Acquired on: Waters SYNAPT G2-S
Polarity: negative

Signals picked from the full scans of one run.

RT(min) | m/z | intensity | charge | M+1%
7.09 | 645.193 | 8.4e3 | 1 | 34
7.11 | 271.061 | 7.8e4 | 1 | 14
7.11 | 528.299 | 1.1e4 | - | -
7.12 | 165.979 | 2.4e4 | 1 | 8
7.14 | 515.268 | 4.0e4 | 1 | 28
7.14 | 647.342 | 2.9e4 | 1 | 35
7.14 | 715.329 | 8.9e3 | - | -
7.14 | 583.255 | 5.1e3 | - | -
7.17 | 487.305 | 1.8e4 | 1 | 29
7.19 | 569.332 | 1.9e4 | 1 | 37
7.19 | 407.280 | 6.7e3 | 1 | 22
7.19 | 629.296 | 5.2e3 | - | -
7.20 | 464.301 | 4.0e4 | 1 | 27
7.20 | 532.289 | 1.1e4 | 1 | 32
7.22 | 269.045 | 5.9e4 | 1 | 12
7.22 | 369.228 | 1.7e4 | 1 | 21
7.22 | 437.215 | 6.5e3 | 1 | 17
7.26 | 517.283 | 4.2e4 | 1 | 27
7.27 | 295.609 | 1.2e4 | 2 | 35
7.29 | 498.289 | 3.7e5 | 1 | 23
7.29 | 566.276 | 3.6e4 | 1 | 27
7.29 | 634.262 | 6.6e3 | 1 | 28
7.29 | 661.358 | 5.3e3 | 1 | 39
7.32 | 215.129 | 9.0e3 | - | -
7.35 | 481.207 | 1.7e4 | 1 | 29
7.35 | 543.298 | 1.4e4 | 1 | 30
7.35 | 503.188 | 6.7e3 | 1 | 28
7.37 | 649.358 | 1.6e4 | 1 | 40
7.39 | 517.316 | 1.2e4 | 1 | 32
7.39 | 585.303 | 6.9e3 | 1 | 31
7.40 | 647.342 | 7.4e3 | 1 | 36
7.42 | 531.299 | 9.7e4 | 1 | 25
7.42 | 599.286 | 9.2e3 | 1 | 28
7.42 | 554.314 | 5.7e3 | 1 | 41
7.42 | 503.336 | 5.5e3 | 1 | 29
7.44 | 407.280 | 4.0e4 | 1 | 21
7.44 | 475.267 | 9.1e3 | 1 | 33
7.46 | 285.126 | 2.1e4 | 1 | 14
7.46 | 423.275 | 1.2e4 | 1 | 27
7.46 | 491.262 | 5.2e3 | 1 | 36
7.47 | 331.248 | 8.0e3 | - | -
7.47 | 501.322 | 6.2e3 | 1 | 40
7.49 | 661.357 | 1.5e4 | 1 | 37
7.49 | 313.119 | 8.5e3 | 1 | 18
7.51 | 616.222 | 4.0e4 | 1 | 25
7.51 | 659.342 | 7.9e3 | 1 | 36
7.51 | 556.331 | 7.6e3 | 1 | 29
7.51 | 594.240 | 6.4e3 | 1 | 38
7.54 | 296.617 | 2.7e5 | 2 | 28
7.54 | 553.337 | 2.6e4 | - | -
7.54 | 496.273 | 7.5e3 | 1 | 32
7.54 | 621.324 | 7.3e3 | - | -
7.54 | 485.290 | 6.5e3 | 1 | 27
7.54 | 478.263 | 5.8e3 | 1 | 33
7.59 | 568.331 | 1.3e4 | 1 | 36
7.60 | 329.233 | 3.6e4 | 1 | 16
7.60 | 501.321 | 3.6e4 | 1 | 33
7.60 | 569.309 | 1.8e4 | 1 | 31
7.60 | 397.220 | 7.3e3 | 1 | 22
7.62 | 353.233 | 4.0e4 | 1 | 18
7.62 | 487.306 | 2.1e4 | 1 | 28
7.62 | 421.220 | 1.1e4 | - | -
7.62 | 555.293 | 5.5e3 | 1 | 30
7.64 | 447.134 | 2.4e4 | 1 | 18
7.66 | 471.241 | 1.5e4 | 1 | 23
7.66 | 515.299 | 6.5e3 | 1 | 32
7.67 | 407.280 | 1.1e6 | 1 | 21
7.67 | 475.267 | 1.7e5 | 1 | 22
7.67 | 837.548 | 1.4e5 | 1 | 44
7.67 | 815.566 | 9.0e4 | 1 | 47
7.67 | 464.301 | 8.7e4 | 1 | 28
7.67 | 453.285 | 6.7e4 | 1 | 23
7.67 | 543.255 | 1.6e4 | - | -
7.67 | 905.535 | 1.5e4 | 1 | 51
7.67 | 465.239 | 7.4e3 | 1 | 28
7.67 | 532.289 | 6.6e3 | 1 | 42
7.67 | 895.573 | 6.3e3 | - | -
7.69 | 545.315 | 1.6e5 | 1 | 25
7.69 | 647.343 | 3.5e4 | 1 | 36
7.69 | 715.329 | 6.1e3 | 1 | 35
7.72 | 613.302 | 1.1e4 | 1 | 28
7.74 | 315.197 | 2.4e4 | 1 | 21
7.74 | 333.207 | 2.4e4 | - | -
7.74 | 419.205 | 2.0e4 | 1 | 19
7.74 | 351.217 | 1.4e4 | 1 | 20
7.74 | 271.207 | 1.2e4 | - | -
7.74 | 781.486 | 1.1e4 | 1 | 48
7.75 | 837.548 | 6.6e4 | 1 | 48
7.75 | 815.566 | 4.6e4 | - | -
7.75 | 645.327 | 8.9e3 | 1 | 31
7.75 | 405.264 | 8.5e3 | - | -
7.75 | 611.242 | 7.6e3 | - | -
7.75 | 229.145 | 6.3e3 | - | -
7.77 | 293.087 | 5.4e3 | - | -
7.79 | 317.212 | 5.3e3 | - | -
7.82 | 443.172 | 9.9e3 | 1 | 31
7.84 | 473.252 | 3.4e4 | 1 | 25
7.84 | 903.520 | 6.7e3 | - | -
7.86 | 407.280 | 2.7e6 | 1 | 23
7.86 | 405.265 | 9.4e5 | 1 | 21
7.86 | 815.567 | 7.2e5 | 1 | 48
7.86 | 837.548 | 4.9e5 | 1 | 46
7.86 | 453.286 | 1.6e5 | 1 | 21
7.86 | 835.533 | 1.5e5 | 1 | 46
7.86 | 813.551 | 6.3e4 | - | -
7.86 | 659.343 | 4.2e4 | 1 | 34
7.86 | 465.239 | 1.2e4 | 1 | 30
7.86 | 833.517 | 1.1e4 | 1 | 53
7.86 | 905.535 | 1.1e4 | 1 | 52
7.87 | 475.267 | 1.0e5 | 1 | 23
7.90 | 543.254 | 1.2e4 | - | -
7.90 | 329.233 | 1.1e4 | 1 | 21
7.90 | 611.242 | 7.1e3 | - | -
7.92 | 471.311 | 1.7e4 | 1 | 29
7.92 | 539.298 | 5.7e3 | 1 | 36
7.94 | 647.342 | 6.7e3 | 1 | 38
7.97 | 501.322 | 1.4e4 | 1 | 31
7.99 | 293.179 | 9.9e3 | 1 | 18
8.00 | 405.265 | 3.8e5 | 1 | 22
8.00 | 473.252 | 8.8e4 | 1 | 22
8.00 | 269.131 | 3.0e4 | 1 | 13
8.00 | 451.270 | 1.9e4 | 1 | 29
8.00 | 541.239 | 1.4e4 | 1 | 24
8.00 | 833.517 | 1.4e4 | 1 | 51
8.00 | 811.536 | 6.8e3 | 1 | 59
8.00 | 609.226 | 6.3e3 | 1 | 33
8.00 | 901.502 | 5.2e3 | 1 | 50
8.02 | 267.114 | 5.8e3 | - | -
8.06 | 473.326 | 6.5e3 | 1 | 35
8.08 | 515.303 | 5.6e4 | 1 | 25
8.08 | 583.290 | 6.3e3 | 1 | 33
8.10 | 501.321 | 1.8e4 | 1 | 30
8.14 | 353.233 | 5.6e3 | - | -
8.14 | 804.574 | 5.4e3 | - | -
8.15 | 391.285 | 3.2e4 | 1 | 26
8.15 | 459.272 | 1.1e4 | - | -
8.17 | 405.264 | 3.9e5 | 1 | 21
8.17 | 473.252 | 1.2e5 | 1 | 22
8.17 | 811.535 | 3.0e4 | 1 | 52
8.17 | 833.517 | 2.4e4 | 1 | 46
8.17 | 541.239 | 1.3e4 | 1 | 31
8.17 | 609.226 | 6.9e3 | 1 | 29
8.17 | 377.233 | 6.8e3 | 1 | 26
8.17 | 901.504 | 6.4e3 | 1 | 50
8.19 | 451.270 | 1.1e5 | 1 | 23
8.20 | 517.316 | 2.0e4 | - | -
8.22 | 209.155 | 8.5e4 | - | -
8.22 | 631.348 | 4.6e4 | 1 | 32
8.22 | 529.278 | 2.2e4 | - | -
8.22 | 253.144 | 1.4e4 | - | -
8.22 | 699.335 | 8.0e3 | - | -
8.22 | 455.316 | 6.9e3 | - | -
8.24 | 471.311 | 1.1e4 | - | -
8.24 | 543.254 | 9.3e3 | - | -
8.27 | 479.294 | 9.5e3 | 1 | 37
8.27 | 617.272 | 6.0e3 | 1 | 33
8.28 | 815.566 | 9.4e5 | 1 | 49
8.28 | 837.548 | 6.0e5 | 1 | 47
8.28 | 411.305 | 5.6e5 | 1 | 26
8.28 | 819.591 | 1.6e5 | 1 | 44
8.28 | 443.257 | 1.3e4 | - | -
8.28 | 453.285 | 1.0e4 | 1 | 26
8.28 | 345.279 | 8.2e3 | 1 | 29
8.28 | 343.264 | 8.1e3 | - | -
8.30 | 407.280 | 8.7e6 | 1 | 21
8.30 | 507.205 | 8.2e3 | 1 | 33
8.30 | 465.239 | 6.1e3 | 1 | 28
8.32 | 475.267 | 7.3e4 | 1 | 25
8.32 | 905.536 | 1.0e4 | 1 | 49
8.34 | 293.086 | 3.1e4 | 1 | 15
8.34 | 371.207 | 1.6e4 | - | -
8.34 | 543.254 | 1.1e4 | 1 | 30
8.35 | 261.115 | 1.0e5 | 1 | 14
8.37 | 441.315 | 4.7e4 | 1 | 23
8.37 | 881.596 | 7.5e3 | - | -
8.37 | 815.615 | 5.9e3 | - | -
8.39 | 395.310 | 8.0e5 | 1 | 22
8.39 | 391.285 | 2.7e5 | 1 | 20
8.39 | 463.297 | 9.9e4 | 1 | 22
8.39 | 459.272 | 3.0e4 | 1 | 26
8.39 | 809.583 | 2.9e4 | - | -
8.39 | 455.241 | 1.6e4 | 1 | 24
8.39 | 437.290 | 1.4e4 | 1 | 27
8.39 | 531.284 | 7.7e3 | 1 | 28
8.40 | 645.326 | 1.8e4 | 1 | 31
8.45 | 261.115 | 8.0e4 | 1 | 15
8.45 | 353.233 | 6.0e3 | 1 | 22
8.47 | 267.114 | 1.6e4 | - | -
8.48 | 529.256 | 1.1e4 | 1 | 29
8.48 | 377.233 | 6.8e3 | 1 | 24
8.48 | 333.135 | 5.8e3 | 1 | 14
8.48 | 567.293 | 5.6e3 | 1 | 31
8.50 | 265.148 | 1.8e5 | 1 | 10
8.50 | 499.305 | 4.3e4 | 1 | 28
8.52 | 595.288 | 3.9e4 | 1 | 28
8.52 | 631.348 | 1.6e4 | 1 | 34
8.54 | 643.289 | 1.2e4 | 1 | 34
8.54 | 389.270 | 1.0e4 | - | -
8.55 | 619.288 | 3.0e5 | 1 | 26
8.55 | 408.221 | 1.2e4 | 1 | 21
